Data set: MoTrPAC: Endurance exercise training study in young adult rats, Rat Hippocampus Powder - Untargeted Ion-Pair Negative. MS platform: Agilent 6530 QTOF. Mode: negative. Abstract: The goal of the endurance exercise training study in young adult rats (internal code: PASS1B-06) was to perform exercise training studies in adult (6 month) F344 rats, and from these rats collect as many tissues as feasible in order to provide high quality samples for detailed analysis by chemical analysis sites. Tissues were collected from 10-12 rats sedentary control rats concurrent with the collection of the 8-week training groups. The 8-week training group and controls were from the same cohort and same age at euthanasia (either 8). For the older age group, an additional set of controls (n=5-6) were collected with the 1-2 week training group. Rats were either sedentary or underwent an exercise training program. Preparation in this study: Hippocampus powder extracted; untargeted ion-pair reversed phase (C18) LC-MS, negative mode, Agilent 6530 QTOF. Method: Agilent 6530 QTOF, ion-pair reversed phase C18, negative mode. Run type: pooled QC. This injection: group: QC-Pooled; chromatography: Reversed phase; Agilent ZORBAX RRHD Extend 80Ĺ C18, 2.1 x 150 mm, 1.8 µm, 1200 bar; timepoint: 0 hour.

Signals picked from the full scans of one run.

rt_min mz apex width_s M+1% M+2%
7.98 1078.023 3.0e3 4 53 -
7.98 1019.048 2.6e3 7 - -
7.98 1057.044 2.6e3 4 - -
7.98 1041.031 2.0e3 6 - -
7.98 1094.021 1.5e3 10 - -
7.98 324.010 1.2e3 5 - -
7.98 992.037 9.6e2 6 - -
7.99 1043.059 3.8e3 6 47 21
7.99 1065.041 3.8e3 6 - -
7.99 1071.052 3.7e3 7 64 -
7.99 724.115 2.0e3 8 - -
7.99 1124.012 2.0e3 8 54 -
7.99 1087.023 1.7e3 6 - -
7.99 895.045 1.3e3 5 - -
7.99 1120.042 1.3e3 5 - -
7.99 851.973 1.1e3 4 - -
7.99 644.016 1.0e3 5 - -
7.99 1178.012 1.0e3 8 - -
7.99 1115.018 9.4e2 11 - -
7.99 827.081 9.4e2 6 - -
8.01 754.009 2.8e3 5 - -
8.01 431.988 2.6e3 6 - -
8.01 446.933 2.2e3 6 - -
8.01 739.123 2.0e3 5 40 -
8.01 541.985 1.4e3 6 - -
8.01 410.006 1.3e3 5 - -
8.01 368.996 1.2e3 5 - -
8.01 801.988 1.2e3 6 - -
8.03 1084.068 4.3e3 5 42 -
8.03 1073.582 4.0e3 5 - -
8.03 384.006 2.9e3 5 - -
8.03 902.555 2.9e3 4 - -
8.03 461.944 2.8e3 4 - -
8.03 1084.569 2.8e3 5 66 -
8.03 1065.576 2.6e3 4 38 -
8.03 1139.019 2.5e3 8 60 37
8.03 466.004 2.3e3 6 - -
8.03 1076.567 2.0e3 5 101 -
8.03 1126.037 2.0e3 4 - -
8.03 1088.586 1.9e3 4 - -
8.03 913.544 1.9e3 5 60 -
8.03 444.983 1.7e3 5 - -
8.03 1087.555 1.5e3 5 - -
8.03 921.548 1.3e3 5 - -
8.03 376.092 1.3e3 5 - -
8.03 809.966 1.1e3 9 - -
8.03 891.567 1.0e3 4 - -
8.03 488.045 9.8e2 5 - -
8.03 765.964 9.7e2 4 - -
8.03 775.987 9.3e2 5 - -
8.03 824.976 9.3e2 6 - -
8.03 940.031 9.1e2 7 - -
8.04 769.018 3.8e3 5 - -
8.04 1091.575 3.7e3 5 84 -
8.04 1112.071 3.4e3 6 - -
8.04 899.067 3.4e3 4 - -
8.04 763.005 2.9e3 5 - -
8.04 1099.076 2.6e3 4 - -
8.04 921.049 2.4e3 4 - -
8.04 1102.564 2.1e3 4 - -
8.04 1148.020 1.9e3 4 - -
8.04 608.030 1.8e3 5 - -
8.04 853.987 1.2e3 4 - -
8.04 1129.004 1.1e3 7 - -
8.04 1193.029 1.1e3 5 - -
8.09 769.072 3.6e3 6 35 -
8.09 1112.147 3.5e3 4 - -
8.09 1097.141 3.1e3 4 - -
8.09 754.062 2.8e3 6 51 -
8.09 763.061 2.5e3 5 - -
8.09 826.050 1.9e3 6 - -
8.09 461.975 1.8e3 5 - -
8.09 1140.100 1.4e3 5 - -
8.09 867.049 1.4e3 6 - -
8.09 1065.117 1.3e3 4 - -
8.09 469.013 1.2e3 7 - -
8.09 1129.070 1.0e3 5 - -
8.09 482.005 9.8e2 7 - -
8.11 911.027 1.6e3 7 - -
8.11 848.036 1.6e3 8 - -
8.11 811.040 1.5e3 5 - -
8.11 830.056 1.2e3 5 - -
8.11 1193.108 1.2e3 4 - -
8.11 845.061 1.1e3 7 - -
8.11 839.038 1.1e3 10 - -
8.11 592.071 9.4e2 4 - -
8.13 917.049 2.2e3 5 - -
8.13 902.031 1.5e3 5 - -
8.13 532.005 1.2e3 9 - -
8.13 854.050 1.1e3 7 - -
8.13 847.014 9.9e2 6 - -
8.14 581.107 3.0e3 4 - -
8.14 218.049 2.5e3 6 - -
8.14 463.009 1.4e3 14 - -
8.14 780.173 1.4e3 4 - -
8.14 422.997 9.9e2 7 - -
8.14 852.033 9.7e2 8 - -
8.16 480.985 1.1e3 8 - -
8.21 59.015 9.8e2 22 - -
8.23 576.185 1.3e3 6 - -
8.28 504.999 1.3e3 12 - -
8.31 134.047 2.3e3 6 - -
8.31 356.104 1.2e3 7 - -
8.31 115.921 9.6e2 9 - -
8.33 296.082 1.2e3 5 - -
8.34 658.261 1.3e3 10 - -
8.36 116.928 1.0e3 18 - -
8.41 130.945 2.0e3 14 - -
8.41 263.023 1.0e3 4 - -
8.48 1163.104 3.1e3 4 - -
8.48 513.036 2.8e3 4 - -
8.48 1099.158 2.4e3 14 - -
8.48 1118.084 2.1e3 13 - -
8.48 511.064 1.2e3 18 - -
8.48 688.083 1.0e3 11 - -
8.49 319.038 3.5e3 4 - -
8.49 1081.141 3.1e3 11 55 -
8.49 794.059 3.0e3 14 - -
8.49 899.625 2.9e3 10 - -
8.49 526.028 2.8e3 14 - -
8.49 1182.120 2.8e3 5 - -
8.49 1084.647 2.3e3 4 - -
8.49 461.997 2.1e3 12 - -
8.49 670.093 2.0e3 11 - -
8.49 792.089 1.9e3 12 - -
8.49 1081.642 1.9e3 10 91 -
8.49 668.112 1.7e3 6 - -
8.49 67.033 1.6e3 9 - -
8.49 1035.143 1.5e3 11 - -
8.49 128.928 1.3e3 7 - -
8.49 886.124 1.3e3 10 - -
8.49 81.752 1.1e3 6 - -
8.51 1065.170 4.0e3 11 - -
8.51 888.633 3.9e3 9 29 -
8.51 1096.101 3.6e3 11 49 66
8.51 63.454 3.0e3 9 - -
8.51 1013.162 3.0e3 9 - -
8.51 1059.157 2.9e3 9 38 -
8.51 62.333 2.7e3 7 - -
8.51 80.624 1.8e3 5 - -
8.51 81.812 1.7e3 6 - -
8.51 60.697 1.4e3 5 - -
8.51 64.261 1.3e3 9 - -
8.51 103.545 1.2e3 7 - -
8.51 410.054 1.2e3 10 - -
8.51 486.101 1.2e3 8 - -
8.51 83.186 1.1e3 8 - -
8.51 706.133 1.1e3 8 - -
8.51 62.384 1.1e3 7 - -
8.51 505.047 1.0e3 15 - -
8.51 538.086 9.6e2 9 - -
8.51 56.243 9.1e2 8 - -
8.53 59.802 3.7e3 6 - -
8.53 60.037 3.5e3 6 - -
8.53 60.011 2.8e3 6 - -
8.53 361.075 2.7e3 9 - -
8.53 80.564 2.6e3 6 - -
8.53 61.617 2.4e3 7 - -
8.53 89.743 2.3e3 8 - -
8.53 80.506 2.1e3 6 - -
8.53 61.221 2.1e3 8 - -
8.53 62.225 1.8e3 5 - -
8.53 518.062 1.8e3 7 - -
8.53 61.010 1.8e3 5 - -
8.53 102.173 1.7e3 5 - -
8.53 79.149 1.7e3 4 - -
8.53 60.747 1.6e3 6 - -
8.53 327.087 1.4e3 7 - -
8.53 81.990 1.4e3 6 - -
8.53 62.973 1.4e3 5 - -
8.53 126.576 1.3e3 5 - -
8.53 63.136 1.3e3 10 - -
8.53 103.610 1.3e3 5 - -
8.53 127.431 1.0e3 7 - -
8.53 60.590 1.0e3 7 - -
8.53 60.276 9.3e2 4 - -
8.53 609.126 9.2e2 8 - -
8.54 1054.199 4.3e3 9 - -
8.54 61.062 3.3e3 6 - -
8.54 59.880 2.9e3 6 - -
8.54 60.117 2.7e3 6 - -
8.54 61.696 2.7e3 7 - -
8.54 666.101 2.5e3 10 - -
8.54 59.853 2.4e3 7 - -
8.54 78.961 2.3e3 9 - -
8.54 61.856 2.2e3 6 - -
8.54 61.168 2.2e3 7 - -
8.54 124.245 2.1e3 5 - -
8.54 79.329 2.0e3 4 - -
8.54 61.776 2.0e3 6 - -
8.54 61.537 2.0e3 8 - -
8.54 79.267 1.9e3 5 - -
8.54 100.742 1.9e3 5 - -
8.54 62.283 1.9e3 7 - -
8.54 885.624 1.7e3 7 - -
8.54 80.447 1.7e3 6 - -
8.54 89.835 1.6e3 7 - -
8.54 100.678 1.5e3 5 - -
8.54 443.986 1.4e3 9 - -
8.54 102.239 1.4e3 5 - -
